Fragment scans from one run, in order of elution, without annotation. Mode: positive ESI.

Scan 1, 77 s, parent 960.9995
strong (>30%): 779.555 578.325 715.372 873.054 953.119 642.776 612.275 872.013 762.979 294.148

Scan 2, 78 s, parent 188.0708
strong (>30%): 188.068 146.059 127.098 134.945 147.064 121.971 142.018 145.947 144.099 170.958

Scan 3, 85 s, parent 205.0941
strong (>30%): 188.071
medium (5-30%): 130.066 146.055 115.055 165.104 190.074 144.077 158.963 160.072 103.967

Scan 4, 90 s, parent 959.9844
strong (>30%): 959.972 265.138
medium (5-30%): 827.241 851.104 954.102 850.756 250.065 631.617 714.004 700.781

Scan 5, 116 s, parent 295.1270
strong (>30%): 257.252 277.124 237.229 183.095 293.213 269.913 186.089 272.151 246.899 167.898

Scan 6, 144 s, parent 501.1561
strong (>30%): 501.155
medium (5-30%): 442.993 498.250 382.110 486.252 492.203 499.240 192.134 268.128 403.843

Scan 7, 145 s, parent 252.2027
strong (>30%): 219.219 236.941 250.115 135.119 120.080 116.934 252.206 229.052 250.219 233.188

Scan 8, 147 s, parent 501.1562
strong (>30%): 501.156
medium (5-30%): 461.249 253.111 459.238 345.181 244.093 279.975 499.240 278.851 338.099

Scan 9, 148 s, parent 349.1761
strong (>30%): 135.118 329.175 291.922 185.077 335.273 212.143 332.999 91.017 267.160 292.072

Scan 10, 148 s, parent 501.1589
strong (>30%): 501.155
medium (5-30%): 467.447 380.757 283.114 395.749 497.770 411.252 433.250 499.201 302.206

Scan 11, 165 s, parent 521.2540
strong (>30%): 521.259 505.817 481.576 519.521 227.182 229.151 519.276 299.191
medium (5-30%): 225.117 518.759

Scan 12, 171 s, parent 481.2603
strong (>30%): 481.261
medium (5-30%): 155.093 479.260 318.076 444.272 432.229 469.236 201.892 129.103 139.005

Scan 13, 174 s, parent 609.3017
strong (>30%): 607.228 533.615 395.219 147.079 267.047 309.162 413.192 444.755 384.889 329.088

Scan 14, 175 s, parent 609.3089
strong (>30%): 609.302
medium (5-30%): 579.838 214.087 513.167 321.122 215.218 607.375 307.157 409.116 606.997

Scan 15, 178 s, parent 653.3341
strong (>30%): 653.338
medium (5-30%): 647.604 585.623 650.641 650.961 647.492 205.106 127.084 395.239 130.065

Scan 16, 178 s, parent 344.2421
strong (>30%): 213.160 181.052 245.182 218.142 185.165 273.085 132.103 227.173 238.971 153.202

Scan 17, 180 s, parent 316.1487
strong (>30%): 316.151
medium (5-30%): 313.052 255.129 135.051 314.222 142.061 105.033 207.943 163.001 277.206

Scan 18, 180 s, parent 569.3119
strong (>30%): 569.315
medium (5-30%): 173.122 307.160 495.255 511.963 111.056 566.809 495.583 515.993 277.148

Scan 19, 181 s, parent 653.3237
strong (>30%): 653.332
medium (5-30%): 588.888 632.968 516.260 615.959 650.375 620.963 465.212 651.383 391.248

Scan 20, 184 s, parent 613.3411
strong (>30%): 613.346 611.829 585.319 590.705
medium (5-30%): 572.076 611.615 306.097 605.302 588.960 610.252

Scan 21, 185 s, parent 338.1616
strong (>30%): 338.160
medium (5-30%): 246.124 283.161 129.984 330.125 300.124 130.081 224.126 313.210 111.971

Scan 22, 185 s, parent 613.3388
strong (>30%): 613.337
medium (5-30%): 542.279 610.577 108.884 269.067 611.323 173.135 175.079 604.934 610.317

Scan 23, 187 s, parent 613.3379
strong (>30%): 613.340
medium (5-30%): 498.289 611.565 395.278 295.360 460.130 611.311 558.298 537.322 534.281

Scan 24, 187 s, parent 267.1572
strong (>30%): 267.157
medium (5-30%): 265.147 127.075 190.068 175.113 120.001 183.087 191.770 222.143 218.957

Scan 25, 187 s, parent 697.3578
strong (>30%): 697.354
medium (5-30%): 574.101 228.104 629.363 455.225 673.862 227.155 695.023 635.856 695.306

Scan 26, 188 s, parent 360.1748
strong (>30%): 360.175
medium (5-30%): 199.177 227.176 208.101 222.022 309.964 144.075 186.083 87.879 177.110

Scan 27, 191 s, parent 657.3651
strong (>30%): 657.365
medium (5-30%): 654.601 654.866 307.666 623.321 654.688 437.165 468.213 566.544 267.161

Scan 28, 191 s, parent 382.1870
strong (>30%): 382.189
medium (5-30%): 379.194 249.144
weak (<5%): 179.072 236.785 371.198 374.723 369.455 303.134 219.116

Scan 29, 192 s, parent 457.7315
strong (>30%): 241.067 242.070 452.241
medium (5-30%): 279.044 421.699 94.127 457.735 350.117 261.173 307.091

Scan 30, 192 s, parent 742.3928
strong (>30%): 742.392
medium (5-30%): 737.368 385.193 688.584 731.990 703.692 472.218 726.395 719.785 737.331

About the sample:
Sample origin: Homo sapiens
Acquired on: maXis
Preparation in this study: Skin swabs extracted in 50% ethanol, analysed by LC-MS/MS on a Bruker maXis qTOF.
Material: facial skin swab
Time: day 7
Title: 3D molecular analysis of skin surface Time Course -man-Face. MS/MS Data
